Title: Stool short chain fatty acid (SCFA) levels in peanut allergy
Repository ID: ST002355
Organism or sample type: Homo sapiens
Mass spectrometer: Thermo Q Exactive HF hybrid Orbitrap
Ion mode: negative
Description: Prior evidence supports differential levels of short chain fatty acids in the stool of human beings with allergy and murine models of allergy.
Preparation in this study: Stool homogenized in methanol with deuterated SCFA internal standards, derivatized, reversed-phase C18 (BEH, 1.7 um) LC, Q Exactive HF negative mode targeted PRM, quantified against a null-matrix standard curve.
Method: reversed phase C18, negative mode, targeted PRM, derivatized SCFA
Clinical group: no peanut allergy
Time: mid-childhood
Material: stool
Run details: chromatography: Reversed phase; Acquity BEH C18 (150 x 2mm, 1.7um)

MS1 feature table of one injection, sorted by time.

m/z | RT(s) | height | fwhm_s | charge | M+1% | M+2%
355.004 | 568 | 1.5e4 | 2 | - | - | -
298.997 | 568 | 1.2e4 | 12 | - | - | -
168.991 | 568 | 9.5e3 | 7 | - | - | -
226.918 | 568 | 9.3e3 | 2 | - | - | -
333.106 | 568 | 2.5e4 | 3 | - | - | -
253.011 | 568 | 2.1e4 | 11 | - | - | -
317.023 | 568 | 1.9e4 | 2 | - | - | -
310.997 | 568 | 1.6e4 | 8 | - | - | -
421.013 | 568 | 1.4e4 | 2 | - | - | -
303.117 | 569 | 2.5e4 | 5 | - | - | -
332.998 | 569 | 2.2e4 | 8 | - | - | -
452.924 | 569 | 2.9e4 | 6 | - | - | -
335.014 | 569 | 2.9e4 | 5 | - | - | -
269.006 | 569 | 2.7e4 | 5 | - | - | -
190.993 | 569 | 2.6e4 | 6 | - | - | -
339.048 | 569 | 2.5e4 | 4 | - | - | -
319.050 | 569 | 2.2e4 | 4 | - | - | -
212.996 | 569 | 1.9e4 | 5 | - | - | -
389.006 | 569 | 1.9e4 | 10 | - | - | -
198.936 | 570 | 2.9e4 | 15 | - | - | -
225.016 | 570 | 2.9e4 | 16 | - | - | -
152.046 | 570 | 2.7e4 | 4 | - | - | -
495.158 | 570 | 2.6e4 | 3 | - | - | -
348.041 | 570 | 2.6e4 | 4 | - | - | -
173.003 | 570 | 2.5e4 | 6 | - | - | -
319.023 | 570 | 2.3e4 | 6 | - | - | -
199.899 | 570 | 1.8e4 | 5 | - | - | -
168.030 | 570 | 1.8e4 | 15 | - | - | -
397.031 | 570 | 2.5e4 | 3 | - | - | -
376.986 | 570 | 2.2e4 | 5 | - | - | -
235.000 | 570 | 1.8e4 | 5 | - | - | -
153.706 | 570 | 1.6e4 | 3 | - | - | -
200.998 | 571 | 2.6e4 | 8 | - | - | -
283.021 | 571 | 2.5e4 | 6 | - | - | -
449.136 | 571 | 1.9e4 | 3 | - | - | -
257.005 | 571 | 2.6e4 | 2 | - | - | -
315.140 | 571 | 2.1e4 | 4 | - | - | -
152.996 | 571 | 1.8e4 | 2 | - | - | -
299.100 | 572 | 2.9e4 | 2 | - | - | -
338.989 | 572 | 1.9e4 | 2 | - | - | -
354.984 | 572 | 2.0e4 | 3 | - | - | -
236.999 | 572 | 1.7e4 | 2 | - | - | -
242.176 | 572 | 1.6e4 | 12 | - | - | -
246.164 | 572 | 1.4e4 | 8 | - | - | -
187.888 | 572 | 1.2e4 | 48 | - | - | -
154.995 | 572 | 1.3e4 | 5 | - | - | -
335.054 | 572 | 1.2e4 | 43 | - | - | -
162.838 | 572 | 9.7e3 | 21 | - | - | -
217.854 | 572 | 7.4e3 | 1 | - | - | -
232.764 | 573 | 2.9e4 | 5 | - | - | -
329.234 | 573 | 2.0e4 | 3 | - | - | -
304.915 | 573 | 1.8e4 | 2 | - | - | -
265.890 | 573 | 1.4e4 | 11 | - | - | -
237.016 | 573 | 1.3e4 | 75 | - | - | -
381.000 | 573 | 1.1e4 | 66 | - | - | -
219.950 | 573 | 1.1e4 | 8 | - | - | -
305.003 | 573 | 9.4e3 | 12 | - | - | -
295.022 | 573 | 8.8e3 | 17 | - | - | -
227.012 | 573 | 7.5e3 | 2 | - | - | -
226.918 | 573 | 7.3e3 | 2 | - | - | -
230.766 | 573 | 2.7e4 | 4 | - | - | -
234.762 | 573 | 2.1e4 | 5 | - | - | -
285.037 | 573 | 1.1e4 | 47 | - | - | -
312.173 | 573 | 8.4e3 | 2 | - | - | -
313.140 | 573 | 8.3e3 | 2 | - | - | -
224.996 | 573 | 8.0e3 | 5 | - | - | -
333.899 | 573 | 7.1e3 | 2 | - | - | -
236.759 | 573 | 6.8e3 | 2 | - | - | -
235.990 | 573 | 1.4e4 | 7 | - | - | -
325.863 | 573 | 1.2e4 | 70 | - | - | -
162.019 | 573 | 1.2e4 | 73 | - | - | -
321.038 | 573 | 9.4e3 | 35 | - | - | -
174.996 | 573 | 6.9e3 | 1 | - | - | -
283.947 | 573 | 6.7e3 | 2 | - | - | -
242.014 | 573 | 6.6e3 | 2 | - | - | -
302.108 | 574 | 1.1e4 | 2 | - | - | -
208.073 | 574 | 9.1e3 | 5 | - | - | -
203.014 | 574 | 7.5e3 | 26 | - | - | -
336.176 | 574 | 1.6e4 | 4 | - | - | -
405.001 | 574 | 9.4e3 | 1 | - | - | -
174.997 | 574 | 8.2e3 | 3 | - | - | -
399.149 | 574 | 7.2e3 | 2 | - | - | -
233.947 | 574 | 6.6e3 | 2 | - | - | -
227.129 | 574 | 1.4e4 | 5 | - | - | -
329.127 | 574 | 9.5e3 | 2 | - | - | -
443.866 | 574 | 7.5e3 | 9 | - | - | -
421.091 | 574 | 7.4e3 | 1 | - | - | -
197.076 | 574 | 8.6e3 | 2 | - | - | -
250.145 | 574 | 8.6e3 | 11 | - | - | -
173.081 | 574 | 6.7e3 | 4 | - | - | -
361.014 | 574 | 6.5e3 | 1 | - | - | -
249.016 | 574 | 6.3e3 | 5 | - | - | -
273.919 | 575 | 1.0e4 | 49 | - | - | -
173.023 | 575 | 9.8e3 | 36 | - | - | -
239.191 | 575 | 8.7e3 | 1 | - | - | -
170.987 | 575 | 8.5e3 | 2 | - | - | -
174.914 | 575 | 7.4e3 | 7 | - | - | -
230.987 | 575 | 6.8e3 | 5 | - | - | -
236.979 | 575 | 6.1e3 | 2 | - | - | -
282.950 | 575 | 1.2e4 | 68 | - | - | -
269.002 | 575 | 7.1e3 | 11 | - | - | -
184.896 | 575 | 6.9e3 | 3 | - | - | -
251.032 | 575 | 6.6e3 | 7 | - | - | -
227.967 | 575 | 6.3e3 | 3 | - | - | -
350.859 | 575 | 5.9e3 | 2 | - | - | -
234.158 | 576 | 7.3e3 | 8 | - | - | -
196.984 | 576 | 6.8e3 | 2 | - | - | -
161.893 | 576 | 6.3e3 | 2 | - | - | -
307.891 | 576 | 5.8e3 | 6 | - | - | -
257.026 | 576 | 9.2e3 | 27 | - | - | -
219.845 | 576 | 7.8e3 | 9 | - | - | -
352.989 | 576 | 7.2e3 | 4 | - | - | -
170.987 | 576 | 9.3e3 | 2 | - | - | -
230.988 | 576 | 6.3e3 | 6 | - | - | -
375.879 | 576 | 6.2e3 | 5 | - | - | -
275.907 | 576 | 6.0e3 | 3 | - | - | -
174.997 | 576 | 6.9e3 | 3 | - | - | -
158.892 | 576 | 6.3e3 | 3 | - | - | -
406.997 | 576 | 5.7e3 | 4 | - | - | -
171.980 | 577 | 2.2e4 | 3 | - | - | -
261.100 | 577 | 1.8e4 | 3 | - | - | -
215.014 | 577 | 7.7e3 | 4 | - | - | -
187.873 | 577 | 6.5e3 | 5 | - | - | -
411.047 | 577 | 6.2e3 | 4 | - | - | -
243.947 | 577 | 8.2e3 | 7 | - | - | -
359.075 | 577 | 7.8e3 | 2 | - | - | -
190.993 | 577 | 1.6e4 | 11 | - | - | -
307.105 | 577 | 1.6e4 | 3 | - | - | -
304.918 | 577 | 8.8e3 | 16 | - | - | -
322.887 | 577 | 7.3e3 | 5 | - | - | -
433.872 | 577 | 6.0e3 | 2 | - | - | -
258.916 | 578 | 1.0e4 | 63 | - | - | -
261.001 | 578 | 7.0e3 | 4 | - | - | -
377.045 | 578 | 6.7e3 | 9 | - | - | -
361.014 | 578 | 6.3e3 | 4 | - | - | -
247.924 | 578 | 7.7e3 | 14 | - | - | -
359.999 | 578 | 7.7e3 | 6 | - | - | -
180.813 | 578 | 6.0e3 | 2 | - | - | -
295.000 | 578 | 5.8e3 | 3 | - | - | -
437.277 | 578 | 1.7e4 | 14 | - | - | -
449.277 | 578 | 7.6e3 | 2 | - | - | -
176.952 | 578 | 7.5e3 | 13 | - | - | -
228.964 | 578 | 7.2e3 | 6 | - | - | -
362.942 | 578 | 6.0e3 | 2 | - | - | -
288.937 | 578 | 5.7e3 | 3 | - | - | -
262.994 | 578 | 8.0e3 | 7 | - | - | -
197.076 | 578 | 7.7e3 | 9 | - | - | -
196.885 | 578 | 6.0e3 | 2 | - | - | -
286.977 | 579 | 1.8e4 | 7 | - | - | -
413.006 | 579 | 7.2e3 | 4 | - | - | -
200.919 | 579 | 5.9e3 | 6 | - | - | -
299.149 | 579 | 6.6e3 | 5 | - | - | -
466.998 | 579 | 6.4e3 | 3 | - | - | -
230.900 | 579 | 5.9e3 | 3 | - | - | -
420.842 | 579 | 1.1e4 | 73 | - | - | -
367.040 | 579 | 7.7e3 | 6 | - | - | -
345.039 | 579 | 7.4e3 | 9 | - | - | -
342.008 | 579 | 5.8e3 | 2 | - | - | -
377.025 | 579 | 7.1e3 | 4 | - | - | -
235.990 | 580 | 1.4e4 | 3 | - | - | -
465.019 | 580 | 6.4e3 | 4 | - | - | -
350.859 | 580 | 5.7e3 | 6 | - | - | -
318.093 | 580 | 2.6e4 | 3 | - | - | -
329.234 | 580 | 9.3e3 | 3 | - | - | -
236.996 | 580 | 5.7e3 | 2 | - | - | -
151.039 | 580 | 1.6e4 | 19 | - | - | -
375.879 | 580 | 7.4e3 | 4 | - | - | -
228.964 | 580 | 7.0e3 | 2 | - | - | -
309.100 | 580 | 6.7e3 | 2 | - | - | -
440.133 | 581 | 1.6e4 | 4 | - | - | -
315.074 | 581 | 1.6e4 | 3 | - | - | -
174.998 | 581 | 1.0e4 | 3 | - | - | -
174.915 | 581 | 6.3e3 | 2 | - | - | -
367.021 | 581 | 1.1e4 | 27 | - | - | -
171.066 | 581 | 7.3e3 | 3 | - | - | -
405.001 | 581 | 6.2e3 | 3 | - | - | -
365.045 | 581 | 6.0e3 | 6 | - | - | -
150.946 | 581 | 8.4e3 | 19 | - | - | -
345.019 | 581 | 8.0e3 | 10 | - | - | -
187.038 | 581 | 6.6e3 | 3 | - | - | -
219.950 | 581 | 6.0e3 | 3 | - | - | -
261.017 | 582 | 1.5e4 | 12 | - | - | -
272.899 | 582 | 8.5e3 | 9 | - | - | -
299.149 | 582 | 6.9e3 | 3 | - | - | -
393.173 | 582 | 6.3e3 | 2 | - | - | -
266.152 | 582 | 1.2e4 | 24 | - | - | -
427.042 | 582 | 7.5e3 | 11 | - | - | -
242.990 | 582 | 7.4e3 | 17 | - | - | -
160.892 | 582 | 9.9e3 | 78 | - | - | -
191.020 | 582 | 8.0e3 | 25 | - | - | -
375.240 | 582 | 7.7e3 | 3 | - | - | -
226.901 | 582 | 6.5e3 | 8 | - | - | -
212.998 | 582 | 6.1e3 | 3 | - | - | -
245.005 | 582 | 6.1e3 | 2 | - | - | -
161.893 | 582 | 5.7e3 | 2 | - | - | -
235.990 | 582 | 1.4e4 | 6 | - | - | -
154.918 | 582 | 7.9e3 | 21 | - | - | -
208.073 | 582 | 7.1e3 | 6 | - | - | -
311.834 | 583 | 9.0e3 | 28 | - | - | -
290.992 | 583 | 8.3e3 | 14 | - | - | -
